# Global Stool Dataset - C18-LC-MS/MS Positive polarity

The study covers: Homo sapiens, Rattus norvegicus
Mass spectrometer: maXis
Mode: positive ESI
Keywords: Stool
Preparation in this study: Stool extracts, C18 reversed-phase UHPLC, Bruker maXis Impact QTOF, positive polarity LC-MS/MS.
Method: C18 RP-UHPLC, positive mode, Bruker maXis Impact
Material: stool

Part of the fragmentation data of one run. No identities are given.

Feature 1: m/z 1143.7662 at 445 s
414.2993 (100), 432.3083 (49), 937.5825 (42), 415.3025 (26), 938.5889 (25), 472.3054 (19), 450.3217 (15), 433.3112 (13), 488.2693 (12), 506.2787 (11), 939.5884 (10), 416.3050 (8), 339.2693 (8), 693.9451 (8), 473.3074 (6), 489.2639 (5), 451.3195 (5), 921.6119 (4), 919.5634 (4), 920.5817 (4), 899.6249 (4), 684.9353 (4)

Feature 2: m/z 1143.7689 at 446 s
414.3000 (100), 432.3098 (59), 937.5796 (39), 415.3029 (29), 472.3031 (21), 938.5867 (16), 939.5845 (13), 433.3117 (13), 450.3244 (11), 416.3088 (9), 488.2685 (7), 339.2690 (6), 919.5749 (5), 489.2616 (5), 473.3061 (5), 506.2823 (5), 451.3264 (5), 899.6313 (4), 240.1606 (4), 279.2330 (4), 434.3203 (4), 515.3148 (4)

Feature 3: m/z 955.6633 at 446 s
452.3183 (100), 470.3216 (77), 488.3376 (60), 506.3464 (53), 414.2991 (40), 453.3163 (32), 377.2846 (27), 504.2439 (27), 471.3268 (26), 489.3434 (25), 528.3255 (22), 395.2897 (19), 507.3490 (19), 321.2575 (17), 378.2778 (16), 415.2973 (16), 475.3045 (15), 505.2917 (14), 349.2921 (14), 529.3284 (13), 335.2640 (13), 486.2281 (12)

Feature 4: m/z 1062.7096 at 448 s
414.3011 (100), 432.3102 (74), 401.3417 (74), 383.3291 (67), 415.3121 (39), 399.3206 (33), 402.3452 (33), 419.3591 (32), 365.3195 (29), 555.3163 (27), 472.3056 (27), 559.3688 (24), 473.3071 (23), 384.3386 (21), 383.3761 (19), 433.3057 (18), 596.3702 (16), 309.2568 (15), 613.3897 (15), 319.1797 (15), 528.3303 (14), 541.3505 (14)

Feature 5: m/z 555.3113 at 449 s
555.3141 (100), 553.3027 (43), 504.3105 (39), 295.2248 (19), 135.1139 (17), 125.0641 (13), 379.2908 (12), 126.0226 (12), 121.0993 (12), 142.9372 (12), 236.1108 (11), 133.0993 (11), 250.1085 (10), 175.1467 (10), 525.1477 (9), 149.0956 (9), 347.6716 (9), 205.1664 (9), 222.0743 (8), 159.1128 (8), 198.0544 (8), 488.7676 (8)

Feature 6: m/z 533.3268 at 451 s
530.3461 (100), 531.3479 (73), 473.2283 (18), 184.0736 (17), 513.3229 (16), 512.3320 (14), 277.2172 (9), 274.1537 (9), 380.2059 (8), 504.3028 (7), 136.0762 (7), 518.3328 (7), 111.1184 (6), 352.7903 (6), 185.0697 (6), 459.6912 (6), 100.8767 (6), 159.0165 (6), 211.1572 (6), 494.2958 (6), 212.1636 (6), 259.2058 (6)

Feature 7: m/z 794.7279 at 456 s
203.1021 (100), 120.0798 (35), 290.1345 (22), 136.0736 (21), 204.1104 (18), 357.1729 (16), 286.1420 (15), 185.0910 (15), 185.1634 (14), 259.1090 (13), 221.0950 (12), 213.1580 (12), 258.1067 (12), 229.1168 (10), 181.0569 (9), 498.2363 (9), 270.1848 (9), 376.1775 (9), 586.2934 (9), 277.1151 (8), 630.2009 (8), 641.3422 (8)

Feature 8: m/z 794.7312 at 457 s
203.1012 (100), 120.0795 (38), 185.0899 (23), 663.3338 (19), 185.1646 (19), 235.0958 (19), 198.0899 (18), 641.2402 (17), 329.1732 (17), 640.3699 (16), 204.1032 (16), 400.2266 (15), 258.1092 (15), 270.1826 (15), 306.1431 (14), 276.1326 (14), 541.2841 (14), 719.9046 (13), 541.3446 (13), 311.1660 (13), 290.1323 (13), 308.1229 (13)

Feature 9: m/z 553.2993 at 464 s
553.2975 (100), 391.2365 (25), 165.1283 (20), 242.1539 (18), 308.1250 (16), 313.8321 (14), 237.1658 (14), 321.0743 (14), 478.7605 (14), 111.1268 (13), 216.1049 (13), 159.1150 (13), 129.9979 (13), 135.1148 (13), 175.0850 (12), 186.0374 (12), 337.2469 (12), 394.2603 (12), 467.2871 (12), 189.1246 (12), 368.2106 (12), 269.1497 (12)

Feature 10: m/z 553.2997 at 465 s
553.2993 (100), 277.2144 (22), 392.2604 (20), 189.1623 (18), 551.3000 (16), 379.3014 (15), 361.9930 (15), 121.1212 (14), 135.0225 (14), 241.0838 (14), 295.2417 (14), 340.1462 (14), 406.0257 (13), 190.1319 (13), 489.2074 (13), 517.4465 (13), 193.0456 (13), 488.8910 (13), 182.0787 (13), 226.1422 (13), 425.0483 (13), 172.1151 (12)

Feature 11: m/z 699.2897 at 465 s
699.2888 (100), 563.2696 (32), 562.2596 (21), 215.1767 (16), 137.0293 (15), 413.1702 (13), 638.3059 (13), 385.0945 (13), 394.1460 (12), 299.1548 (12), 568.2465 (12), 670.7790 (11), 315.1927 (11), 355.2813 (11), 503.0964 (11), 308.1295 (11), 459.3633 (11), 217.0264 (10), 251.1505 (10), 273.1364 (10), 341.2124 (10), 254.1350 (10)

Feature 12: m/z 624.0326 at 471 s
622.0292 (100), 540.0056 (15), 477.9880 (6), 413.9749 (5), 475.9917 (4), 558.0195 (4), 393.9709 (4), 455.9873 (3), 624.0330 (3), 541.0081 (3), 351.9583 (3)

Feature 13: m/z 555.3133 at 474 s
555.3124 (100), 553.2958 (44), 107.0885 (7), 131.0856 (5), 331.0882 (5), 260.8692 (5), 312.1788 (4), 552.2404 (4), 217.9994 (4), 249.0786 (4), 302.0804 (4), 360.1872 (4), 204.0546 (4), 158.0936 (4), 97.9908 (4), 363.1281 (4), 337.2070 (4), 259.1128 (4), 326.9850 (4), 382.1625 (4), 100.9905 (3), 295.1011 (3)

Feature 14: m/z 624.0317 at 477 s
622.0295 (100), 540.0046 (16), 477.9883 (9), 624.0352 (6), 475.9946 (6), 558.0125 (6), 393.9713 (4), 331.9511 (4), 455.9888 (3), 541.0044 (3), 351.9579 (3), 413.9782 (2)

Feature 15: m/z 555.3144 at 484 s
555.3138 (100), 553.2952 (15), 128.0583 (9), 382.3219 (8), 107.1008 (8), 142.0736 (8), 358.1831 (7), 409.0630 (7), 295.2343 (7), 252.0394 (6), 104.1064 (6), 231.1040 (6), 393.2668 (6), 217.1931 (6), 303.2594 (6), 139.1415 (6), 183.9879 (6), 376.0785 (6), 205.0183 (6), 151.1071 (6), 211.0762 (6), 246.0200 (6)

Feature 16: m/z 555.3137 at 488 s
555.3139 (100), 140.0639 (12), 394.2706 (11), 553.3044 (11), 393.2628 (10), 164.1207 (8), 253.1419 (8), 420.0018 (8), 310.2607 (8), 169.0929 (8), 136.0753 (8), 271.2046 (8), 346.2682 (8), 149.0907 (7), 139.0595 (7), 373.1814 (7), 400.0674 (7), 509.7878 (7), 191.1857 (7), 243.2096 (7), 229.0688 (7), 248.0789 (7)

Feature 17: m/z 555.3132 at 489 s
555.3136 (100), 177.1636 (15), 553.2914 (11), 310.1523 (10), 191.1885 (9), 454.2014 (9), 260.0705 (9), 289.0477 (9), 391.2388 (9), 193.0233 (8), 228.0652 (8), 253.1704 (8), 394.2542 (8), 490.2760 (8), 167.0829 (8), 353.0852 (8), 353.6606 (8), 161.0616 (8), 229.0749 (8), 367.2077 (8), 499.2380 (8), 109.1005 (7)

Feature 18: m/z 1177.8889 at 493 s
357.2799 (100), 358.2831 (25), 375.2897 (11), 339.2679 (3), 359.2848 (3), 376.2937 (3)

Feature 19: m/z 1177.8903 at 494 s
357.2801 (100), 358.2836 (30), 375.2902 (12), 339.2684 (5), 359.2846 (4), 376.2931 (3)

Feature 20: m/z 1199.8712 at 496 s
415.2818 (100), 416.2858 (28), 433.2938 (17), 434.2955 (7), 417.2877 (5), 357.2807 (4), 807.5726 (4), 808.5835 (2), 468.3101 (2)

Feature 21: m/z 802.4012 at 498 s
556.3042 (100), 337.2729 (96), 338.2769 (41), 557.3088 (40), 538.2936 (29), 152.0701 (26), 294.0728 (24), 586.3204 (22), 357.2776 (17), 604.3232 (17), 220.0350 (17), 122.0575 (16), 140.0708 (15), 250.0463 (11), 170.0793 (10), 587.3214 (10), 640.3486 (10), 350.1504 (9), 478.2981 (9), 558.3132 (9), 134.0591 (8), 368.1521 (8)

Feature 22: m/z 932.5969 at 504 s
540.3044 (100), 541.3088 (41), 481.2308 (41), 104.1062 (25), 482.2337 (8), 540.3912 (7), 542.3160 (7), 299.1460 (6), 105.1101 (6), 357.2729 (6), 361.1721 (6), 516.3063 (6), 841.5386 (5), 227.1157 (5), 617.2337 (5), 106.1197 (5), 628.2903 (5), 641.3567 (5), 281.1710 (5), 284.0507 (5), 541.1971 (5), 282.8727 (5)

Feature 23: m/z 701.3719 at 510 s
701.3710 (100), 539.3176 (13), 359.1714 (7), 359.6727 (4), 278.1448 (4), 540.3189 (4), 347.0954 (3), 360.1706 (2), 365.0995 (2), 156.0309 (2), 337.2735 (2), 184.0725 (2), 699.3514 (1), 228.0586 (1), 360.6756 (1), 293.0503 (1), 245.2269 (1), 321.0565 (1), 158.0261 (1), 541.3180 (1), 528.2976 (1), 158.9921 (1)

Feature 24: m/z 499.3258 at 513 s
195.0026 (100), 184.0730 (32), 306.2792 (14), 185.0767 (12), 125.0001 (12), 186.0756 (10), 156.0309 (9), 263.2368 (9), 109.1006 (9), 337.2693 (8), 359.1805 (8), 135.1139 (8), 307.2902 (8), 104.1055 (6), 278.1504 (6), 496.3352 (6), 228.0590 (6), 199.1298 (6), 100.8846 (5), 197.0093 (5), 101.0184 (5), 464.7035 (5)

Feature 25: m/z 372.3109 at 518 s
372.3115 (100), 313.2374 (32), 211.2027 (28), 144.1019 (22), 313.8952 (15), 184.0715 (15), 247.2344 (14), 113.9905 (13), 225.1299 (13), 95.0906 (12), 229.2142 (11), 285.1610 (11), 215.1766 (11), 161.0053 (11), 96.0934 (10), 353.1674 (10), 315.2404 (10), 335.2052 (10), 333.9627 (9), 109.0931 (9), 244.8337 (9), 313.9495 (9)

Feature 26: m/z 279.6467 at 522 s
184.0729 (100), 125.0000 (67), 191.0831 (61), 162.9474 (59), 181.0255 (57), 166.0602 (49), 104.1069 (47), 136.9308 (46), 262.1619 (37), 203.0836 (36), 154.9402 (32), 240.1021 (29), 180.9578 (27), 117.0689 (26), 172.9498 (25), 133.0309 (24), 233.1293 (24), 249.1523 (24), 98.9850 (24), 129.0714 (24), 149.0204 (24), 128.9856 (23)

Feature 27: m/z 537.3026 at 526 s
537.3030 (100), 104.1064 (8), 293.0586 (6), 184.0701 (6), 257.2030 (6), 261.0427 (5), 163.1583 (5), 337.2182 (5), 241.0970 (4), 270.1647 (4), 493.1963 (4), 135.1182 (4), 156.0310 (4), 185.0439 (4), 194.1822 (4), 327.1432 (4), 131.0584 (4), 199.9919 (4), 336.1805 (4), 369.1873 (4), 370.2689 (4), 375.2437 (4)

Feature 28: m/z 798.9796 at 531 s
104.1072 (100), 542.3203 (36), 539.3141 (34), 483.2487 (24), 502.3289 (19), 539.8123 (18), 184.0738 (15), 509.7766 (13), 503.3376 (12), 484.2527 (11), 543.3281 (11), 520.3364 (10), 473.1978 (8), 105.1111 (8), 510.2865 (8), 798.9748 (7), 337.2734 (7), 502.2585 (7), 146.9837 (7), 540.3148 (6), 541.3167 (4), 240.0987 (4)

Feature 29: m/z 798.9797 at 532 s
104.1073 (100), 539.3138 (41), 483.2492 (41), 542.3210 (38), 539.8139 (28), 502.3316 (27), 184.0726 (21), 509.7754 (14), 540.3071 (12), 520.3381 (11), 473.1953 (11), 337.2716 (10), 484.2471 (10), 798.9880 (9), 105.1108 (8), 503.3271 (8), 534.3586 (7), 540.8494 (6), 371.6803 (6), 521.3427 (6), 543.3231 (6), 579.1828 (5)

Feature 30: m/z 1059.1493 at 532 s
542.3214 (100), 104.1070 (48), 483.2478 (35), 543.3233 (25), 484.2499 (9), 520.3416 (6), 539.3153 (5), 544.3267 (5), 799.4791 (5), 798.9777 (5), 539.8148 (5), 184.0729 (3), 534.3526 (3), 521.3397 (2), 1059.1561 (2), 105.1108 (2), 541.3121 (2), 799.9752 (2), 198.0884 (2)

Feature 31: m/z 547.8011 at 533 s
184.0733 (100), 502.3281 (38), 335.1675 (33), 104.1073 (28), 185.0742 (23), 518.2269 (18), 256.0020 (10), 333.1584 (9), 520.3386 (9), 486.2525 (8), 503.3257 (8), 283.1138 (7), 519.2341 (7), 521.3532 (7), 220.0440 (7), 339.2982 (7), 105.1093 (6), 241.0477 (6), 545.3588 (6), 544.3189 (6), 124.9985 (6), 274.0161 (6)

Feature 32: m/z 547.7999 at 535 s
184.0730 (100), 502.3289 (34), 335.1684 (28), 104.1056 (27), 518.2303 (22), 240.1015 (19), 503.3316 (19), 334.1649 (17), 256.0044 (17), 520.3411 (15), 471.1510 (15), 312.0266 (14), 333.1594 (13), 521.3342 (13), 105.1098 (12), 443.2525 (12), 185.0744 (11), 238.9976 (11), 336.1636 (11), 393.1988 (11), 473.1974 (10), 220.0348 (10)

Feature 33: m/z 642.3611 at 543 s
339.2896 (100), 188.0912 (54), 340.2900 (43), 122.0590 (33), 140.0705 (28), 152.0725 (28), 558.3223 (27), 559.3174 (22), 220.0386 (19), 294.0696 (18), 106.0631 (16), 607.3412 (12), 189.0907 (12), 337.2780 (11), 206.0997 (11), 540.3079 (11), 104.1081 (11), 606.3350 (10), 570.3162 (10), 642.3546 (9), 467.2141 (8), 111.1186 (8)

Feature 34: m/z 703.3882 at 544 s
703.3857 (100), 184.0708 (37), 341.1609 (15), 541.3366 (14), 347.9053 (10), 365.1070 (10), 362.1436 (10), 190.1100 (10), 340.2922 (9), 539.3268 (9), 237.0616 (9), 289.0681 (9), 540.1627 (8), 347.0531 (8), 401.0225 (8), 660.1442 (8), 173.0186 (8), 267.2552 (8), 357.1721 (8), 440.2003 (8), 520.7615 (8), 431.3155 (8)

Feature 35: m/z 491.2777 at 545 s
184.0726 (100), 155.0108 (63), 337.2720 (49), 489.3226 (33), 137.0021 (21), 121.0993 (19), 98.9850 (17), 135.1166 (17), 292.1108 (16), 338.2723 (16), 338.2117 (15), 394.7024 (14), 118.9673 (14), 314.2581 (14), 403.1188 (13), 233.0967 (13), 443.0824 (13), 449.1959 (13), 215.1854 (12), 124.1192 (12), 124.9989 (12), 220.2153 (12)

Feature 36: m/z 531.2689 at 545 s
195.0025 (100), 531.2703 (89), 337.2743 (48), 184.0747 (41), 176.9919 (29), 457.2466 (24), 439.2247 (19), 263.2378 (18), 471.1574 (18), 338.0243 (18), 338.2741 (17), 435.1268 (17), 473.1819 (16), 93.0750 (15), 410.7050 (15), 383.1270 (15), 406.2899 (15), 513.2606 (14), 104.1098 (14), 479.3260 (14), 338.3908 (14), 95.0849 (13)

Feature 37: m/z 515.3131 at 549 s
459.2470 (100), 104.1067 (50), 313.2724 (32), 146.9811 (27), 460.2506 (13), 478.3289 (10), 314.2758 (6), 184.0724 (5), 415.2171 (5), 449.1967 (4), 180.9566 (4), 515.3156 (4), 105.1110 (3), 240.0971 (3), 203.0445 (3), 478.2591 (3), 198.9698 (3), 334.9608 (3), 124.9999 (3), 162.9484 (2), 485.7755 (2), 236.9816 (2)

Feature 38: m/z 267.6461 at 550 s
184.0715 (100), 162.9460 (65), 136.9310 (62), 104.1080 (46), 124.9998 (39), 118.9207 (33), 180.9540 (28), 198.9702 (27), 112.9903 (26), 192.9553 (25), 172.9472 (21), 210.9686 (21), 166.0592 (19), 244.0237 (19), 98.9849 (18), 154.9422 (18), 130.9990 (17), 216.9746 (15), 231.9657 (14), 140.8794 (13), 190.9684 (13), 228.9883 (12)

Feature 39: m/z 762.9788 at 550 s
104.1065 (100), 459.2469 (36), 518.3218 (31), 515.3125 (27), 478.3263 (16), 515.8131 (15), 485.7732 (13), 184.0725 (11), 519.3210 (10), 496.3347 (9), 105.1089 (8), 510.3647 (6), 460.2518 (6), 486.2730 (6), 534.2943 (6), 313.2736 (5), 314.2723 (5), 479.3280 (5), 762.9710 (5), 450.1910 (4), 125.0001 (4), 359.1793 (4)

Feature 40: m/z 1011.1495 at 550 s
518.3208 (100), 104.1068 (47), 459.2461 (32), 519.3244 (21), 460.2479 (8), 510.3543 (6), 762.9800 (6), 496.3381 (5), 515.3149 (5), 763.4822 (4), 515.8110 (3), 1011.1586 (3), 105.1128 (3), 926.5256 (3), 497.3485 (2), 478.3292 (2), 520.3320 (2)

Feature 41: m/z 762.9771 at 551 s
104.1063 (100), 459.2471 (64), 518.3179 (45), 515.3132 (36), 515.8116 (22), 478.3291 (21), 184.0698 (20), 313.2715 (17), 485.7736 (13), 105.1071 (12), 534.2941 (11), 478.2549 (11), 460.2461 (11), 486.2679 (10), 516.3096 (10), 497.3397 (9), 519.3239 (8), 479.3347 (8), 518.3995 (8), 146.9798 (8), 330.1551 (8), 599.1888 (7)

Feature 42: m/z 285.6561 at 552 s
184.0722 (100), 112.9898 (37), 104.1068 (30), 180.9542 (24), 162.9487 (23), 118.9208 (22), 154.9405 (16), 130.9996 (16), 172.9528 (14), 136.9295 (12), 210.9662 (11), 228.9727 (11), 139.0310 (10), 131.0945 (10), 216.9760 (10), 208.0044 (10), 267.1277 (9), 149.0302 (9), 263.2950 (9), 229.0233 (9), 206.9321 (8), 258.0347 (8)

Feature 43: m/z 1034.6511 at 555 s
518.3207 (100), 459.2471 (30), 519.3237 (26), 104.1064 (19), 460.2494 (7), 515.3113 (7), 520.3237 (4), 515.8130 (3), 184.0703 (2), 263.2367 (2)

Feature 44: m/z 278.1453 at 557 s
131.0012 (100), 191.0861 (55), 203.0852 (32), 205.1028 (30), 233.1336 (29), 204.0923 (29), 117.0679 (28), 155.0881 (28), 95.0846 (26), 144.0825 (24), 149.0228 (23), 119.0183 (21), 218.1064 (21), 179.0861 (21), 109.1024 (20), 219.1081 (20), 172.9520 (20), 118.9172 (19), 129.0672 (19), 158.9994 (17), 193.1016 (17), 141.0682 (17)

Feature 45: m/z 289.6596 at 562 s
256.0030 (100), 184.0710 (75), 237.9940 (69), 206.9241 (37), 196.9279 (35), 214.9380 (35), 166.0649 (32), 188.9210 (25), 240.0998 (22), 179.0363 (20), 181.0229 (19), 178.9212 (18), 240.9556 (17), 211.9744 (17), 152.8960 (17), 199.9370 (17), 206.9515 (16), 144.0994 (14), 212.9449 (14), 143.9324 (14), 137.9669 (14), 123.9971 (13)

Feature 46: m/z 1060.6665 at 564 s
544.3369 (100), 545.3399 (32), 485.2629 (28), 104.1073 (25), 540.3198 (14), 539.3197 (10), 541.3276 (8), 486.2647 (8), 546.3417 (5), 541.8280 (4), 542.3270 (3)

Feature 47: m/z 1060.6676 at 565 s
544.3364 (100), 485.2628 (35), 545.3400 (34), 104.1067 (24), 540.3203 (22), 539.3185 (19), 541.3263 (12), 486.2675 (10), 546.3448 (5), 542.3237 (4), 541.8322 (3), 539.4457 (2), 105.1096 (2), 522.3510 (2)

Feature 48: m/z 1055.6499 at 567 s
539.3189 (100), 540.3218 (34), 544.3369 (11), 541.3248 (8), 485.2662 (6), 104.1084 (4), 545.3366 (4), 522.3555 (3), 409.2008 (3), 313.2790 (3), 335.1763 (3), 486.2646 (2), 573.2455 (2), 539.1237 (2), 544.4176 (2), 571.2559 (2), 406.0696 (2), 559.1852 (2), 539.5069 (2), 539.8357 (2), 534.5964 (2)

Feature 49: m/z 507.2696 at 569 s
184.0737 (100), 507.2697 (62), 195.0026 (53), 337.2712 (50), 313.2775 (24), 339.2850 (21), 327.2919 (21), 109.0994 (20), 107.0886 (19), 125.0011 (18), 245.2308 (18), 98.9831 (16), 104.1098 (16), 415.2219 (16), 147.1169 (16), 269.0411 (15), 505.3302 (13), 123.1223 (12), 202.9914 (12), 209.0856 (12), 217.1259 (12), 228.0293 (12)

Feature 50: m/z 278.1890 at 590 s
149.0226 (100), 218.1044 (19), 191.0873 (17), 205.0987 (15), 117.0687 (12), 233.1365 (10), 121.0268 (9), 278.1913 (9), 178.0729 (7), 203.0818 (7), 147.1191 (6), 179.0826 (6), 204.0917 (5), 141.0692 (5), 192.0883 (5), 103.0526 (5), 219.1138 (5), 155.0850 (5), 214.0495 (5), 216.0901 (4), 167.0319 (4), 105.0669 (4)

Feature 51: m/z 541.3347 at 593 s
541.3333 (100), 301.1423 (13), 302.1427 (9), 240.1351 (7), 239.1275 (7), 275.1506 (7), 263.1989 (5), 135.1102 (5), 343.1975 (5), 256.1299 (5), 261.1198 (5), 355.1912 (5), 388.8676 (5), 254.9923 (4), 257.1329 (4), 364.0682 (4), 499.8422 (4), 211.1976 (4), 317.1902 (4), 334.2388 (4), 361.2179 (4), 339.2249 (4)

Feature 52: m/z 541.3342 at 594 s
541.3361 (100), 275.1139 (9), 301.1414 (9), 279.1442 (8), 226.0672 (8), 257.1419 (7), 237.1104 (7), 263.2083 (6), 332.6705 (6), 275.1520 (6), 457.3455 (6), 163.1163 (5), 356.1881 (5), 382.7377 (5), 217.0202 (5), 98.9849 (5), 121.1022 (5), 283.9336 (5), 327.1754 (5), 384.0103 (5), 400.7155 (5), 313.2837 (5)

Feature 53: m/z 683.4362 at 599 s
683.4370 (100), 301.1370 (10), 235.0004 (9), 402.1815 (8), 165.0931 (8), 172.0681 (8), 304.1643 (8), 349.0073 (8), 316.8852 (8), 341.2136 (8), 536.4822 (8), 345.2261 (8), 282.2817 (8), 410.1131 (8), 212.1028 (7), 309.1485 (7), 344.2518 (7), 159.0874 (7), 495.1428 (7), 372.0919 (7), 279.1578 (7), 473.2614 (7)

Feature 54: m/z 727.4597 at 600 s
727.4656 (100), 327.8952 (16), 471.7362 (15), 365.2581 (15), 554.3120 (15), 518.2831 (14), 244.9457 (12), 603.3918 (12), 621.4344 (12), 95.0868 (12), 292.1245 (12), 384.0146 (12), 485.1052 (12), 555.1968 (12), 102.9697 (11), 330.1884 (11), 725.3232 (11), 132.1096 (11), 591.3774 (11), 217.1288 (11), 224.8705 (11), 311.2143 (11)

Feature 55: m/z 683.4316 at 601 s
683.4299 (100), 129.1042 (14), 276.0677 (14), 248.2167 (13), 167.0777 (13), 162.0418 (12), 467.2009 (12), 499.1269 (12), 551.1573 (12), 576.0959 (11), 621.9050 (11), 187.0730 (11), 239.1272 (11), 357.9875 (11), 567.1283 (11), 349.0198 (11), 373.1386 (11), 373.1752 (11), 439.1042 (11), 454.8921 (11), 470.0020 (11), 152.0664 (11)

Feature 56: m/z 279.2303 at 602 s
149.0231 (100), 150.0269 (12), 121.0284 (12), 191.0860 (8), 117.0703 (4), 218.1046 (4), 233.1319 (3), 234.1319 (3), 203.0866 (3), 105.0695 (2), 205.1033 (2), 193.0978 (2), 131.0914 (2)

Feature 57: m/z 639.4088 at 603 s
639.4043 (100), 365.2654 (44), 341.2015 (22), 319.2373 (17), 230.1138 (16), 272.1382 (14), 363.2401 (13), 365.3169 (13), 165.9874 (13), 247.2155 (13), 541.3315 (12), 179.0044 (12), 364.2463 (12), 487.1777 (12), 303.1473 (12), 335.1256 (12), 355.1872 (12), 467.1019 (12), 316.1776 (11), 168.0734 (11), 190.9026 (11), 383.2045 (10)

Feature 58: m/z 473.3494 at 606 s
217.1267 (100), 112.0282 (85), 223.0479 (65), 322.2278 (52), 359.2071 (32), 285.1726 (27), 131.0005 (27), 303.1835 (23), 322.7279 (18), 267.1620 (18), 121.0347 (14), 377.2164 (12), 218.1275 (11), 323.2301 (10), 103.0221 (10), 321.2001 (9), 378.2198 (9), 149.0128 (9), 211.2052 (8), 224.0493 (8), 304.1840 (7), 341.2041 (7)

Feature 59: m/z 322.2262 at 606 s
131.0003 (100), 112.0273 (95), 285.1707 (92), 303.1832 (76), 223.0486 (68), 267.1610 (58), 112.9911 (42), 304.1882 (24), 149.0120 (22), 212.2098 (19), 137.8222 (15), 285.2398 (15), 113.0292 (14), 103.0241 (12), 213.0010 (12), 134.9946 (11), 182.8196 (11), 121.0362 (11), 166.0669 (11), 264.1671 (11), 132.0069 (11), 245.2007 (11)

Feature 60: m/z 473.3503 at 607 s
112.0276 (100), 223.0482 (77), 217.1263 (74), 131.0000 (41), 303.1852 (32), 322.2281 (29), 267.1632 (23), 121.0338 (20), 285.1714 (18), 359.2116 (17), 377.2187 (13), 322.7282 (12), 149.0120 (10), 123.1190 (9), 304.1875 (8), 211.2079 (7), 269.1659 (7), 134.9964 (7), 285.2469 (7), 224.0547 (7), 95.0867 (6), 116.9681 (6)

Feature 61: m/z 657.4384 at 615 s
355.1914 (100), 337.1821 (61), 356.1941 (32), 285.2417 (27), 338.1834 (14), 353.1942 (12), 335.1688 (10), 286.2424 (9), 353.1707 (7), 373.2042 (7), 375.1766 (6), 339.1928 (6), 302.1461 (6), 355.2631 (6), 357.1543 (5), 349.0257 (5), 203.0677 (5), 273.0770 (5), 229.2186 (5), 359.1730 (5), 229.0605 (5), 299.1191 (5)

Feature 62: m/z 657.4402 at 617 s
355.1916 (100), 337.1818 (94), 285.2395 (49), 356.1951 (43), 338.1839 (24), 286.2440 (16), 353.1876 (15), 335.1638 (15), 655.4656 (13), 336.1792 (12), 339.1834 (11), 373.1992 (10), 215.0407 (10), 227.0575 (10), 357.1906 (9), 198.9992 (9), 336.9951 (9), 299.1151 (9), 243.0669 (8), 371.1936 (8), 346.2711 (8), 375.1768 (8)

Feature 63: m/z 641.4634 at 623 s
357.2327 (100), 339.2146 (40), 358.2294 (30), 345.2375 (28), 339.2495 (24), 325.2298 (20), 321.2082 (20), 337.0938 (19), 375.2433 (16), 361.2210 (14), 339.2758 (13), 373.2274 (13), 444.7238 (13), 326.2485 (12), 285.1732 (12), 359.2466 (12), 320.8105 (11), 420.1932 (11), 244.1466 (10), 639.4138 (10), 372.1184 (10), 281.1071 (10)
